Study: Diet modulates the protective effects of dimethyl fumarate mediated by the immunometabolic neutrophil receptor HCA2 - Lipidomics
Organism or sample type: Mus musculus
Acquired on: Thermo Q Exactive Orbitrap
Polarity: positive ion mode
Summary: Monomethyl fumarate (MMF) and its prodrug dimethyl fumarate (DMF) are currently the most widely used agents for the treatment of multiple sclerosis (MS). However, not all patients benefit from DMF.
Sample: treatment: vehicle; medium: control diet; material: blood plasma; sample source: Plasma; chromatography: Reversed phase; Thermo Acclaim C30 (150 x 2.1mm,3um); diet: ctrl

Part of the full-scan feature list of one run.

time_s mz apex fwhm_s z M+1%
1145 909.692 8.5e5 32 1 59
1145 1351.371 7.8e5 10 1 106
1145 859.677 6.9e5 24 - -
1145 859.731 4.5e5 16 - -
1147 989.696 1.2e7 13 1 62
1147 1874.440 7.7e6 16 1 143
1147 1924.456 6.7e6 13 1 137
1147 930.753 2.9e6 15 1 74
1147 621.486 2.9e6 21 1 46
1147 1009.794 2.7e6 13 - -
1147 904.737 2.7e6 16 1 65
1147 1848.425 2.4e6 18 1 102
1147 854.722 2.0e6 18 1 49
1147 1919.503 1.9e6 11 1 131
1147 1869.484 1.7e6 21 1 148
1147 954.753 1.4e6 13 1 62
1147 671.502 1.4e6 13 1 55
1147 968.636 1.3e6 11 - -
1147 1177.686 1.3e6 16 1 73
1147 980.768 1.1e6 10 1 80
1147 1245.673 8.9e5 11 - -
1147 865.687 7.2e5 13 - -
1147 861.735 6.5e5 13 - -
1147 993.704 5.7e5 11 - -
1147 1843.463 4.9e5 10 - -
1147 908.735 4.7e5 18 - -
1147 985.722 3.7e5 23 1 69
1147 999.810 3.5e5 10 - -
1147 966.803 3.4e5 15 - -
1147 1264.648 3.2e5 13 - -
1147 566.887 2.4e5 65 - -
1150 972.782 6.2e6 16 - -
1150 1010.789 5.1e6 13 1 65
1150 1044.796 2.9e6 11 1 70
1150 1041.712 2.2e6 13 1 71
1150 730.612 1.4e6 13 1 50
1150 735.567 1.1e6 16 1 61
1150 953.749 8.7e5 11 - -
1150 1049.755 5.5e5 13 - -
1150 1016.713 5.5e5 13 - -
1150 1950.468 5.3e5 16 - -
1150 1058.699 5.1e5 11 - -
1150 799.679 4.3e5 13 - -
1153 847.677 1.1e7 19 1 58
1153 1798.408 3.3e6 13 1 116
1153 1723.385 8.3e5 16 - -
1153 826.697 6.8e5 16 - -
1153 1128.672 6.5e5 28 - -
1155 1824.424 7.3e6 11 1 145
1155 939.682 6.6e6 21 1 70
1155 1774.408 5.8e6 11 1 124
1155 922.764 4.0e6 13 - -
1155 571.471 3.7e6 17 1 38
1155 1748.393 3.2e6 11 1 117
1155 960.776 2.9e6 17 1 63
1155 852.712 2.5e6 39 1 41
1155 889.667 2.5e6 17 1 57
1155 1724.392 2.3e6 14 1 103
1155 1819.468 2.2e6 11 1 119
1155 917.721 1.9e6 11 - -
1155 919.852 1.4e6 16 - -
1155 872.750 1.3e6 14 - -
1155 1794.458 1.0e6 11 - -
1155 863.651 7.8e5 16 - -
1155 545.455 6.4e5 21 1 49
1155 778.690 5.8e5 27 - -
1158 1800.424 9.3e6 22 1 127
1158 912.763 6.4e6 11 1 51
1158 886.748 3.9e6 19 1 56
1158 919.660 1.6e6 16 - -
1158 1769.450 1.3e6 14 1 101
1158 891.705 1.3e6 19 - -
1161 915.682 6.6e6 19 1 54
1161 898.765 6.5e6 19 - -
1161 890.780 5.6e6 14 1 46
1161 1025.753 4.8e6 14 1 78
1161 1850.437 4.7e6 22 1 147
1161 1771.469 3.5e6 25 1 143
1161 916.794 3.2e6 30 1 54
1161 1846.491 3.2e6 19 - -
1161 1795.470 2.7e6 19 1 163
1161 1103.670 1.2e6 22 1 63
1161 864.764 1.1e6 19 1 40
1161 957.666 7.6e5 16 - -
1161 1171.658 6.1e5 25 - -
1161 338.340 3.3e5 29 - -
1164 965.697 1.0e7 16 1 70
1164 948.780 1.0e7 16 - -
1164 647.502 1.0e7 14 1 44
1164 1821.487 6.7e6 14 1 115
1164 880.738 5.7e6 19 1 54
1164 956.766 4.0e6 16 1 74
1164 1425.387 1.1e6 8 - -
1164 885.692 1.1e6 22 - -
1164 961.723 6.8e5 22 1 66
1166 1876.455 9.7e6 16 1 148
1166 986.789 5.5e6 16 1 60
1166 1871.501 5.1e6 14 1 137
1166 985.794 3.6e6 14 - -
1166 1154.689 1.3e6 16 - -
